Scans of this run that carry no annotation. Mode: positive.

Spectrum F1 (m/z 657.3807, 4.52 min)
70.067=31; 86.098=40; 183.150=46; 211.145=48; 231.171=100; 395.208=69; 396.215=33; 404.731=34; 410.214=55; 419.219=76; 419.720=44; 441.308=31; 443.735=39; 444.235=28; 458.741=42; 459.241=30; 467.745=43; 468.248=34; 500.276=53; 500.780=34; 515.281=43; 524.289=33

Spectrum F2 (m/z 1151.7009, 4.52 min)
155.081=1; 410.250=1; 682.403=1; 1052.631=1; 1053.635=1; 1095.583=1; 1134.676=1; 1135.674=1; 1149.613=1; 1151.700=100

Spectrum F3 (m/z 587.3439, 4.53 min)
70.067=5; 86.099=3; 127.088=7; 155.084=8; 183.150=3; 231.171=3; 344.681=3; 345.177=2; 410.255=3; 450.253=2; 458.262=6; 458.768=3; 472.261=2; 472.763=2; 481.264=7; 481.771=4; 514.811=4; 515.309=2; 537.813=23; 538.313=19; 538.813=4; 587.345=100

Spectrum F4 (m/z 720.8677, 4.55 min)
129.104=24; 136.077=12; 187.109=37; 200.140=12; 233.130=100; 234.133=16; 261.124=58; 262.128=10; 315.205=14; 363.205=7; 372.193=8; 405.216=17; 405.719=8; 424.189=32; 425.194=10; 469.249=11; 495.227=25; 496.229=9; 535.274=14; 535.776=12; 623.323=23; 624.326=10

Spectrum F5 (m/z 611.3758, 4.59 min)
70.068=15; 86.098=28; 183.151=35; 197.130=16; 211.145=21; 231.172=47; 269.163=31; 303.693=22; 317.690=34; 377.227=65; 377.729=29; 391.225=100; 391.727=52; 430.745=20; 439.752=64; 440.253=39; 441.310=13; 480.299=17; 482.296=14; 496.294=35; 496.795=22; 537.319=30

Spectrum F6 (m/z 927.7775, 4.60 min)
159.094=9; 183.152=65; 184.149=9; 188.073=46; 205.099=36; 206.100=9; 211.145=53; 212.105=27; 244.130=13; 318.185=13; 415.237=100; 416.236=22; 546.279=16; 683.276=12; 713.280=14; 731.299=10; 796.367=13; 826.366=19; 827.371=12; 844.377=13; 845.910=9; 880.401=13

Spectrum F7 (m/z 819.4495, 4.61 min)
183.151=17; 200.106=13; 201.108=15; 211.145=11; 229.103=19; 279.172=12; 339.206=34; 342.186=37; 347.174=14; 410.243=28; 470.245=45; 471.252=11; 478.268=14; 513.286=12; 541.284=43; 542.288=16; 688.355=25; 815.958=40; 816.461=49; 816.963=31; 817.464=14; 819.449=100

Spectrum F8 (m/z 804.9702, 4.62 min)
86.098=20; 130.067=22; 159.093=100; 204.114=17; 231.172=18; 242.152=18; 298.120=34; 315.147=56; 341.222=17; 355.703=34; 359.230=16; 412.245=36; 468.788=21; 532.819=27; 625.857=25; 626.358=20; 689.889=25; 690.389=28; 710.400=42; 711.402=20; 739.420=27; 739.925=34

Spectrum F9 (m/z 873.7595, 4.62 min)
70.067=12; 146.060=12; 159.094=27; 183.151=62; 185.094=13; 188.072=100; 205.098=55; 211.146=48; 212.105=26; 318.184=25; 403.200=12; 408.203=14; 415.237=88; 416.242=25; 534.225=16; 587.249=11; 605.262=41; 606.264=11; 647.311=12; 690.350=21; 718.346=68; 719.351=25

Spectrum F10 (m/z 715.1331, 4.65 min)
70.068=13; 86.099=10; 110.073=22; 183.151=36; 211.146=24; 217.121=79; 235.123=14; 251.153=11; 266.127=11; 296.163=10; 314.173=100; 315.175=19; 326.173=11; 327.176=11; 336.159=17; 363.179=12; 443.210=10; 473.216=23; 491.227=19; 556.294=14; 586.304=17; 604.314=15

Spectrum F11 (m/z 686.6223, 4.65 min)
70.068=18; 101.072=21; 110.074=16; 120.082=35; 183.151=35; 211.145=28; 217.120=72; 230.139=17; 234.128=35; 251.152=18; 301.165=16; 314.173=100; 315.176=24; 329.162=14; 331.180=15; 339.204=16; 359.174=21; 376.200=14; 377.186=18; 442.247=31; 472.258=26; 490.267=25

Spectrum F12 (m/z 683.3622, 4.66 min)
70.068=21; 86.098=24; 101.072=22; 110.073=38; 120.082=100; 183.151=55; 211.146=30; 217.120=88; 230.140=24; 234.124=48; 245.189=34; 314.173=65; 315.177=23; 329.168=27; 341.164=23; 359.174=32; 377.187=25; 442.249=25; 443.219=26; 472.262=29; 478.731=22; 490.271=21

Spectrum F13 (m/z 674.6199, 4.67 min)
70.068=18; 86.098=12; 110.073=49; 183.151=36; 211.147=24; 217.120=82; 218.125=12; 223.157=21; 235.120=13; 251.152=20; 266.127=14; 296.161=18; 314.174=97; 315.176=17; 347.185=26; 363.181=17; 365.197=100; 366.197=21; 393.238=22; 450.287=13; 478.280=59; 479.284=20

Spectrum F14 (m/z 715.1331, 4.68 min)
70.067=9; 86.098=12; 110.073=31; 183.152=36; 211.146=26; 217.120=78; 235.121=13; 251.154=11; 296.162=12; 306.148=9; 314.175=100; 315.177=18; 324.230=9; 326.173=10; 336.158=10; 363.180=16; 443.205=14; 473.219=15; 491.229=18; 556.286=11; 586.303=13; 604.314=13

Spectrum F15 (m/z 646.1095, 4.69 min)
70.068=19; 86.099=14; 110.073=27; 159.095=10; 166.064=25; 183.151=43; 211.146=29; 217.120=55; 223.156=28; 234.125=28; 251.152=100; 252.156=17; 314.174=42; 315.179=11; 324.230=12; 363.181=12; 364.237=65; 365.239=19; 376.202=18; 574.376=28; 575.386=14; 644.018=15

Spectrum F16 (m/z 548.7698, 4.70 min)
101.073=9; 120.082=100; 121.086=11; 132.103=7; 183.150=26; 191.120=9; 211.146=12; 228.172=10; 232.084=7; 279.174=12; 297.094=13; 325.089=17; 327.105=23; 337.087=9; 339.206=32; 345.116=27; 355.098=26; 356.105=7; 363.125=9; 373.109=16; 410.244=12; 535.228=8

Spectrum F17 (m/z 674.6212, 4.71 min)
70.068=12; 86.097=12; 110.072=32; 159.093=11; 183.151=25; 200.141=13; 211.144=30; 217.120=66; 235.121=12; 251.154=22; 296.164=14; 314.174=89; 315.175=11; 347.185=29; 348.173=13; 363.179=12; 365.196=100; 366.200=23; 393.239=18; 478.282=46; 479.286=12; 575.339=12

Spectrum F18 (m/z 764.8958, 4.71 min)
86.099=26; 120.082=100; 136.077=24; 183.150=25; 211.147=26; 216.124=45; 231.172=54; 293.189=32; 295.168=80; 434.208=27; 443.214=49; 443.716=37; 452.220=31; 469.727=38; 478.735=57; 479.233=29; 487.738=43; 606.353=31; 621.361=35; 721.440=28; 736.445=41; 736.945=34

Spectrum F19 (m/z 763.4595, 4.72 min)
86.099=39; 120.083=100; 216.125=39; 227.177=23; 231.171=45; 293.189=39; 295.169=47; 321.185=21; 425.203=25; 443.215=58; 452.218=27; 469.729=27; 478.734=47; 479.235=26; 487.741=26; 547.223=22; 606.355=22; 621.362=25; 721.433=29; 721.937=22; 736.445=39; 736.944=41

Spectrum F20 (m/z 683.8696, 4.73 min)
86.099=69; 120.083=94; 136.078=28; 182.083=38; 183.151=29; 199.182=22; 231.172=37; 293.166=35; 295.167=49; 307.164=22; 336.123=27; 348.122=22; 371.193=100; 371.696=47; 403.182=47; 406.713=84; 407.214=34; 480.246=29; 480.746=22; 613.320=66; 614.323=28; 678.369=21

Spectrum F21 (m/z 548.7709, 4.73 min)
101.073=9; 120.082=100; 121.086=9; 132.103=6; 183.151=19; 191.121=9; 211.146=15; 228.174=8; 232.083=7; 278.132=9; 279.172=14; 297.096=15; 325.090=19; 327.105=19; 337.088=9; 339.206=32; 345.116=26; 355.098=26; 363.128=10; 373.111=17; 410.244=13; 535.225=8

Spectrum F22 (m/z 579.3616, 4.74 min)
86.100=8; 110.073=27; 130.052=44; 147.078=75; 183.151=25; 211.145=20; 223.158=15; 251.153=17; 260.164=26; 330.159=8; 347.187=25; 348.189=9; 365.196=100; 366.201=20; 393.242=25; 393.742=10; 450.285=9; 470.302=10; 478.284=60; 479.287=21; 489.284=9; 575.336=11

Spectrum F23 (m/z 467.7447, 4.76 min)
70.068=8; 86.099=15; 101.073=11; 120.083=100; 121.086=10; 132.104=13; 153.067=10; 159.062=9; 171.079=62; 172.112=10; 183.152=65; 184.155=10; 200.107=9; 211.147=31; 219.083=49; 228.174=12; 247.078=15; 279.175=8; 339.207=49; 340.208=12; 344.132=14; 410.244=18

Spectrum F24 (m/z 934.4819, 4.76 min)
183.152=35; 211.146=32; 336.123=20; 339.208=100; 344.132=38; 366.134=27; 384.145=25; 410.245=48; 441.311=21; 478.272=24; 557.315=19; 585.277=28; 656.316=63; 657.318=27; 688.411=62; 689.414=25; 730.961=23; 803.386=27; 898.521=21; 913.523=29; 931.534=28; 934.482=30

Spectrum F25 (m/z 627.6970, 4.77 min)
70.068=34; 86.099=75; 118.089=26; 169.135=76; 183.152=45; 192.068=26; 197.131=48; 209.095=33; 228.090=26; 231.173=100; 245.116=27; 308.127=82; 319.096=25; 331.096=41; 336.122=55; 338.138=62; 348.124=46; 349.108=27; 356.150=37; 366.133=52; 384.144=77; 510.809=27

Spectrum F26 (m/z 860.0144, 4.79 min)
169.136=51; 197.131=39; 211.146=21; 230.116=53; 231.173=27; 240.101=27; 258.112=65; 310.216=22; 338.139=22; 437.208=31; 441.312=32; 559.335=23; 567.320=23; 615.879=37; 616.379=23; 730.960=49; 731.462=40; 731.963=22; 850.508=44; 851.009=40; 851.509=23; 860.015=100

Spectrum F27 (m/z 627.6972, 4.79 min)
70.068=31; 86.099=64; 118.089=32; 169.136=77; 179.085=23; 183.152=43; 197.133=26; 209.092=25; 231.173=100; 245.116=36; 308.128=61; 310.216=26; 318.112=30; 331.095=55; 336.121=72; 338.139=50; 348.120=33; 349.111=31; 356.148=30; 366.134=54; 367.126=25; 384.145=60

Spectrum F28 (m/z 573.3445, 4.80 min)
70.068=23; 86.099=39; 129.068=18; 167.084=33; 169.136=100; 183.152=21; 195.079=31; 197.132=47; 212.106=49; 213.090=28; 230.116=64; 231.173=43; 240.100=48; 241.085=23; 258.111=50; 310.217=16; 338.138=26; 409.212=17; 437.209=22; 496.810=21; 510.810=27; 511.312=21

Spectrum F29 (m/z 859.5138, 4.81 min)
169.136=92; 197.131=73; 211.146=35; 212.106=39; 230.116=82; 231.173=45; 240.101=42; 258.111=91; 310.215=30; 338.139=34; 437.210=43; 441.313=44; 567.320=32; 615.878=44; 616.380=34; 730.960=55; 731.461=55; 731.964=30; 850.506=45; 851.007=55; 851.508=34; 859.513=100

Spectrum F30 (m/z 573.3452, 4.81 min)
70.067=20; 86.099=37; 118.088=14; 167.084=31; 169.136=100; 170.138=15; 183.152=17; 195.079=23; 197.130=46; 212.106=42; 213.088=24; 230.117=60; 231.174=40; 240.101=31; 258.110=50; 310.216=14; 338.139=27; 355.164=13; 409.217=15; 437.209=25; 510.806=20; 511.308=20

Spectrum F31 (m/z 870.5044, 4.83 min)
70.067=11; 120.083=11; 129.103=12; 136.076=13; 169.136=9; 183.151=9; 197.132=13; 226.120=11; 230.113=9; 245.131=10; 263.141=11; 296.205=9; 314.178=9; 326.172=11; 340.164=11; 341.183=11; 342.187=8; 638.365=11; 700.366=8; 742.449=14; 862.503=8; 870.505=100

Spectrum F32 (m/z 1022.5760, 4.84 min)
231.172=32; 370.144=48; 372.161=26; 382.145=29; 400.156=50; 418.166=28; 441.313=51; 499.190=72; 511.189=36; 529.200=90; 530.201=27; 547.210=31; 730.963=34; 980.050=30; 980.553=39; 981.057=27; 995.058=88; 995.561=100; 996.061=70; 996.566=36; 1013.574=27; 1022.573=40

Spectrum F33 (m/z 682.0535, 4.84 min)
86.099=68; 136.077=36; 169.136=34; 183.151=34; 211.147=39; 231.174=100; 259.110=30; 276.103=29; 280.122=65; 289.121=46; 292.134=37; 307.133=41; 342.150=41; 370.146=56; 372.160=34; 382.143=35; 390.174=29; 400.155=59; 499.188=58; 511.187=35; 529.199=85; 547.209=35

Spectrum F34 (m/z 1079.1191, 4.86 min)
230.141=28; 327.175=29; 355.169=29; 357.187=52; 367.171=42; 385.181=50; 441.312=71; 483.230=31; 513.240=47; 612.275=64; 624.273=26; 642.286=83; 643.290=31; 1036.598=29; 1037.094=33; 1051.601=74; 1052.102=100; 1052.604=64; 1053.106=33; 1070.115=31; 1070.613=28; 1079.122=39

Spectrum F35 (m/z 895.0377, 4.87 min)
154.088=60; 169.136=32; 171.115=80; 183.150=20; 197.131=33; 244.132=17; 283.132=31; 300.159=99; 301.161=19; 311.125=18; 328.154=100; 341.185=31; 408.183=20; 441.312=18; 475.226=18; 524.276=26; 583.332=19; 637.363=17; 725.424=16; 730.964=25; 779.957=17; 895.038=91

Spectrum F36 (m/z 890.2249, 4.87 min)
120.082=13; 147.078=6; 154.089=9; 169.136=7; 171.115=12; 197.130=6; 227.106=7; 244.132=47; 245.134=10; 278.152=6; 296.164=6; 300.159=15; 326.174=8; 328.155=9; 341.187=100; 342.191=24; 395.238=7; 473.221=6; 475.229=9; 526.276=6; 583.333=11; 725.428=12

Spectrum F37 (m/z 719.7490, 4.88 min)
86.099=57; 169.136=27; 183.152=49; 211.147=29; 230.142=60; 231.173=100; 248.154=29; 258.112=26; 327.176=62; 355.170=46; 357.185=97; 367.169=62; 375.197=36; 385.181=71; 483.232=46; 495.232=29; 513.244=45; 612.274=58; 624.274=27; 642.286=70; 643.287=28; 711.403=43

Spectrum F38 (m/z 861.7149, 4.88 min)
120.083=8; 147.077=6; 183.153=5; 227.107=5; 230.142=5; 234.128=6; 244.132=42; 245.134=7; 251.152=8; 278.152=5; 296.164=7; 301.170=5; 341.186=100; 342.189=20; 359.176=5; 367.240=5; 377.188=5; 395.233=9; 442.251=6; 472.260=5; 490.272=6; 526.278=6

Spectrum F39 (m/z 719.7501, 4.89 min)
86.099=44; 169.137=25; 183.153=47; 196.137=27; 230.143=48; 231.174=93; 258.111=25; 327.175=63; 355.169=56; 357.187=100; 358.190=27; 367.171=61; 375.198=46; 385.182=73; 483.230=42; 495.233=34; 513.241=43; 612.276=52; 624.277=28; 642.286=55; 643.289=29; 711.404=40

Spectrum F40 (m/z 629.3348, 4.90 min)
86.099=65; 120.083=100; 121.085=12; 136.079=54; 165.057=36; 182.083=46; 212.079=22; 248.099=21; 295.170=43; 309.131=17; 316.657=15; 337.126=15; 373.152=24; 410.246=12; 450.213=13; 468.224=15; 548.264=21; 578.271=29; 579.279=13; 596.284=14; 619.302=33; 620.301=16

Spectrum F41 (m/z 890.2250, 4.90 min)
70.068=6; 110.075=6; 120.084=11; 147.078=6; 159.095=6; 197.132=7; 227.107=7; 244.133=44; 245.119=19; 296.164=9; 296.203=8; 314.178=7; 326.176=5; 341.187=100; 342.189=21; 343.190=5; 367.241=6; 395.235=6; 526.275=7; 583.332=13; 584.338=5; 725.431=6

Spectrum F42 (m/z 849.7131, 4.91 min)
110.075=7; 120.083=15; 136.079=6; 147.079=9; 195.117=9; 200.142=5; 211.147=6; 217.138=8; 244.132=55; 245.134=11; 251.154=9; 278.154=11; 296.166=8; 341.188=100; 342.191=21; 347.189=10; 365.198=36; 366.205=8; 367.240=8; 395.238=12; 478.285=25; 526.276=7

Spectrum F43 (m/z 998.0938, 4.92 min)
101.074=14; 136.079=17; 211.148=12; 231.174=13; 249.164=28; 258.113=37; 277.159=22; 292.134=14; 405.220=56; 406.222=13; 421.178=14; 441.314=28; 534.264=51; 535.267=15; 730.388=13; 730.964=16; 731.466=11; 843.474=16; 882.509=15; 883.010=14; 939.553=11; 998.093=100

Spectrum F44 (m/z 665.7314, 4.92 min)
70.069=14; 86.099=47; 101.074=28; 136.078=100; 169.136=44; 181.101=14; 183.152=26; 197.132=26; 211.148=22; 230.117=27; 231.174=60; 249.164=80; 250.167=15; 258.112=56; 277.159=40; 292.133=41; 405.220=61; 406.224=13; 421.178=22; 510.810=13; 534.265=44; 535.271=14

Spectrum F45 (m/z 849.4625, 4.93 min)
110.075=8; 120.084=13; 136.078=7; 147.080=13; 195.115=6; 217.139=6; 227.108=7; 244.133=49; 245.134=10; 251.154=7; 278.154=6; 296.164=7; 340.168=7; 341.187=100; 342.192=19; 347.191=6; 365.199=44; 366.202=8; 367.242=9; 395.235=12; 478.282=19; 526.276=6

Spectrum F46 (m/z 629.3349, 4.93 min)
86.099=52; 120.083=100; 136.078=54; 165.057=29; 182.084=64; 199.187=18; 212.078=20; 248.096=21; 295.170=55; 309.131=17; 316.657=15; 337.129=23; 339.208=15; 355.138=20; 373.147=21; 450.210=15; 468.224=24; 548.262=18; 578.278=27; 596.284=30; 597.286=14; 619.299=21

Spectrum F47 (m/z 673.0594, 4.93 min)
86.099=25; 101.074=9; 129.106=9; 136.078=100; 137.082=10; 169.137=22; 181.101=17; 183.153=16; 197.130=17; 211.149=13; 213.089=7; 230.117=16; 231.176=22; 240.102=10; 249.164=51; 250.165=14; 258.112=17; 277.159=19; 292.134=20; 405.221=9; 421.183=7; 534.266=14

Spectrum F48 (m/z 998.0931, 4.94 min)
101.073=23; 136.078=34; 169.137=18; 197.132=17; 211.148=19; 249.164=48; 258.112=60; 277.159=32; 292.134=23; 405.219=75; 406.222=18; 421.177=21; 441.314=36; 534.264=66; 535.265=21; 730.388=17; 730.967=18; 731.467=16; 843.473=20; 882.509=17; 883.013=16; 998.092=100

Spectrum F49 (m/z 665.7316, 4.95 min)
70.068=13; 86.100=43; 101.074=18; 136.078=100; 137.080=11; 169.137=37; 183.150=24; 197.131=26; 211.147=14; 230.119=24; 231.173=36; 241.087=11; 249.163=74; 250.166=12; 258.112=46; 277.159=31; 292.132=26; 310.219=10; 405.219=52; 406.224=11; 534.266=34; 535.271=11

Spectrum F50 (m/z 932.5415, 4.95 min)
136.078=9; 183.152=9; 229.104=10; 244.132=7; 339.207=27; 341.187=18; 342.190=27; 347.177=12; 359.216=7; 410.248=22; 470.250=31; 471.252=10; 541.289=37; 542.290=10; 557.316=16; 660.365=8; 670.398=8; 688.359=28; 689.359=13; 801.446=26; 802.446=13; 932.542=100

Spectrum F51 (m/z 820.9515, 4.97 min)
70.069=14; 101.074=19; 120.083=39; 129.104=16; 136.078=28; 147.080=17; 169.137=16; 183.152=19; 211.147=16; 217.136=35; 223.161=17; 226.160=19; 234.127=22; 244.133=73; 245.131=25; 251.154=75; 263.141=25; 296.163=20; 341.187=100; 342.192=21; 364.241=55; 395.238=17

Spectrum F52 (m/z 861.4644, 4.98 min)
120.084=24; 136.078=56; 143.119=39; 169.137=66; 197.132=43; 217.133=19; 233.128=18; 244.134=50; 245.130=20; 261.127=26; 263.145=18; 292.133=27; 328.229=79; 341.187=100; 342.193=23; 614.314=18; 649.337=40; 649.830=23; 723.375=19; 779.411=22; 779.910=18; 835.948=17

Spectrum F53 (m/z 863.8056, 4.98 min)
70.068=15; 101.073=17; 120.083=37; 136.078=38; 143.121=19; 169.137=46; 197.131=42; 211.148=16; 217.132=17; 231.173=17; 233.133=18; 244.132=50; 245.132=29; 328.230=75; 340.167=20; 341.188=100; 342.192=25; 395.236=15; 583.329=17; 649.331=25; 722.866=18; 723.381=16

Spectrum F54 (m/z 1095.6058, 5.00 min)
183.153=11; 339.209=32; 341.187=11; 342.190=22; 347.177=11; 410.246=31; 460.262=14; 470.251=33; 513.295=12; 541.289=51; 542.293=15; 557.318=19; 660.360=11; 670.404=23; 688.358=35; 689.362=18; 783.488=13; 801.446=45; 802.447=24; 914.533=25; 915.537=16; 1095.608=100

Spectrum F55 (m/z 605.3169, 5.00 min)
86.099=22; 120.084=100; 121.086=12; 183.152=27; 211.147=15; 245.190=34; 278.134=10; 297.095=18; 325.092=20; 327.107=26; 337.090=18; 339.209=61; 340.209=9; 345.116=21; 355.102=39; 356.160=11; 373.112=13; 410.246=45; 422.148=10; 452.154=11; 535.232=12; 565.244=10

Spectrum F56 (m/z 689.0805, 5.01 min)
86.099=13; 120.084=4; 136.078=5; 156.141=100; 157.143=12; 169.139=5; 181.100=4; 183.152=6; 211.147=5; 231.173=14; 258.112=5; 292.135=4; 319.208=21; 320.210=4; 347.202=18; 348.206=8; 421.179=6; 475.261=22; 476.264=8; 604.309=21; 605.318=10; 683.411=5

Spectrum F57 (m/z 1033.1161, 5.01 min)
120.084=14; 136.079=30; 156.141=100; 169.137=27; 197.131=26; 231.174=27; 244.133=15; 258.112=29; 292.134=21; 319.207=37; 341.185=22; 347.202=43; 421.180=21; 441.315=39; 475.264=42; 476.269=20; 604.307=92; 605.311=24; 730.963=28; 731.471=16; 800.428=15; 1033.120=44

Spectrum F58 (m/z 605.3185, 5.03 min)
84.047=11; 86.100=28; 101.074=13; 120.084=100; 183.154=25; 211.148=19; 228.175=11; 245.193=24; 297.096=13; 325.092=23; 327.108=24; 337.093=24; 339.209=62; 340.213=15; 345.118=20; 355.104=35; 356.162=12; 363.128=9; 373.115=18; 391.685=9; 410.248=37; 565.248=10

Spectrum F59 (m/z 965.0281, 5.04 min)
86.100=34; 120.083=80; 129.106=35; 136.079=100; 169.138=57; 197.133=35; 231.175=64; 292.135=52; 341.189=52; 421.180=33; 441.315=43; 443.268=43; 556.357=36; 638.405=46; 640.374=45; 858.157=34; 858.491=67; 858.827=50; 907.512=43; 907.848=37; 945.207=40; 945.543=44

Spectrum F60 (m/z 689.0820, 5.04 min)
86.100=29; 120.083=100; 136.078=25; 156.141=19; 182.085=35; 183.152=22; 199.185=16; 295.171=58; 325.093=20; 327.108=18; 337.090=18; 339.211=88; 345.119=22; 355.102=36; 356.162=25; 365.169=15; 373.113=15; 391.680=24; 410.248=70; 535.237=17; 557.322=23; 565.242=17

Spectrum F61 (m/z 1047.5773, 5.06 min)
183.153=20; 211.149=19; 339.210=100; 340.212=16; 344.136=27; 347.179=23; 410.249=54; 457.221=18; 460.266=17; 557.320=28; 585.280=31; 591.360=28; 656.322=86; 657.324=35; 670.404=17; 801.505=35; 802.506=19; 803.393=62; 804.391=35; 916.480=56; 917.482=32; 1047.577=72

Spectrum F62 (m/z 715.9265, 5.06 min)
110.074=24; 159.095=14; 183.155=19; 188.076=55; 205.102=52; 211.147=26; 216.103=14; 242.157=14; 251.157=17; 292.136=60; 347.191=20; 365.202=100; 366.201=19; 393.247=40; 393.746=19; 402.187=18; 450.289=24; 452.296=19; 478.290=70; 479.289=24; 688.431=48; 689.433=22

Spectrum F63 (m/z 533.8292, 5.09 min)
86.102=8; 130.066=9; 132.085=10; 146.063=15; 159.095=32; 183.154=65; 184.156=9; 188.075=100; 189.079=12; 205.102=32; 211.149=90; 212.152=14; 292.135=18; 306.223=8; 308.204=12; 324.238=22; 325.240=12; 341.265=8; 393.294=7; 421.291=20; 452.302=7; 506.379=14

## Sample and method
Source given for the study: food metagenome
Acquired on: maXis
Method: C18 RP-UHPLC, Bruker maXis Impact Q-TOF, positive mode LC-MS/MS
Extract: ethanol
Material: food and beverage
Study: Global Foodomics dataset 3500
Accession: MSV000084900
